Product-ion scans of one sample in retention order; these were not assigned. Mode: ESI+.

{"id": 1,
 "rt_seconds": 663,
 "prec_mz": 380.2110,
 "peaks": {"156.989": 21,"169.194": 20,"174.990": 85,"181.013": 31,"185.011": 28,"186.984": 29,"187.012": 19,"189.005": 78,"191.003": 43,"199.023": 19,"214.045": 24,"241.065": 21,"335.285": 21,"337.158": 37,"339.088": 19,"339.180": 60,"340.172": 22,"340.225": 20,"341.174": 32,"357.192": 100,"359.191": 88,"380.209": 23}}

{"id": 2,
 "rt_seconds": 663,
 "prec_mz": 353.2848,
 "peaks": {"77.005": 3,"83.085": 8,"97.099": 3,"153.036": 5,"220.028": 3,"230.145": 5,"236.935": 3,"238.108": 3,"245.178": 3,"268.166": 2,"286.792": 3,"308.867": 5,"313.129": 2,"313.293": 3,"314.904": 3,"328.806": 3,"331.301": 11,"341.226": 6,"351.193": 3,"351.215": 4,"351.244": 3,"353.282": 100}}

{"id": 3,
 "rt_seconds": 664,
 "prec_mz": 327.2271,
 "peaks": {"157.123": 8,"186.224": 6,"192.871": 6,"212.870": 6,"214.185": 6,"220.861": 5,"236.899": 8,"244.133": 6,"261.888": 6,"262.892": 6,"263.894": 5,"270.284": 6,"279.912": 6,"285.835": 5,"286.997": 5,"299.110": 10,"302.942": 7,"309.238": 5,"322.823": 5,"325.121": 6,"325.338": 11,"327.228": 100}}

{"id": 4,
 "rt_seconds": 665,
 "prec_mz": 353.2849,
 "peaks": {"96.919": 9,"113.027": 10,"113.078": 10,"131.090": 5,"147.082": 9,"191.102": 7,"209.909": 7,"225.068": 8,"228.202": 7,"231.143": 7,"238.071": 5,"255.863": 6,"271.109": 7,"277.285": 8,"287.110": 7,"295.275": 10,"331.299": 13,"332.302": 11,"349.315": 5,"351.216": 15,"353.285": 100}}

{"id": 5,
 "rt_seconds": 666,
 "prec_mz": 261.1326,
 "peaks": {"80.949": 6,"109.077": 8,"148.117": 7,"176.116": 7,"181.006": 12,"184.884": 6,"201.984": 8,"204.008": 8,"220.844": 4,"231.916": 8,"234.893": 7,"261.130": 100}}

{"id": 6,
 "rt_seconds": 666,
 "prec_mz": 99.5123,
 "peaks": {"79.000": 29,"88.004": 82,"97.009": 100,"97.029": 34,"98.007": 29}}

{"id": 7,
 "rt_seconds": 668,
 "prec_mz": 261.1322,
 "peaks": {"90.950": 6,"137.971": 7,"169.067": 7,"196.019": 7,"204.093": 4,"216.061": 9,"217.147": 6,"218.886": 11,"222.878": 8,"227.143": 8,"231.872": 11,"236.902": 9,"237.998": 8,"241.866": 8,"259.277": 7,"261.133": 100}}

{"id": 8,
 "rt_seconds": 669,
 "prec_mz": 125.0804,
 "peaks": {"78.033": 17,"80.047": 11,"83.062": 8,"115.964": 42,"125.080": 100}}

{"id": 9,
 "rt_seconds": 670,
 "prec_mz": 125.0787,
 "peaks": {"81.055": 57,"84.049": 66,"101.951": 73,"116.971": 100}}

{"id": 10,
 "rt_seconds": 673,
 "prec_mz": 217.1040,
 "peaks": {"115.961": 3,"133.927": 5,"135.927": 2,"151.944": 11,"153.936": 3,"173.081": 3,"174.956": 5,"175.960": 4,"176.954": 8,"189.109": 6,"194.968": 2,"215.085": 3,"217.105": 100}}

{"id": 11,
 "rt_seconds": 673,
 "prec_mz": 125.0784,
 "peaks": {"76.049": 11,"78.035": 12,"101.949": 7,"115.972": 12,"117.960": 12,"125.081": 100}}

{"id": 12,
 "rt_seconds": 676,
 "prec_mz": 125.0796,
 "peaks": {"81.056": 9,"84.043": 6,"115.961": 30,"116.976": 15,"125.081": 100}}

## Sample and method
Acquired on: maXis
Run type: pooled QC
Study: CalTech murine model autism study
Repository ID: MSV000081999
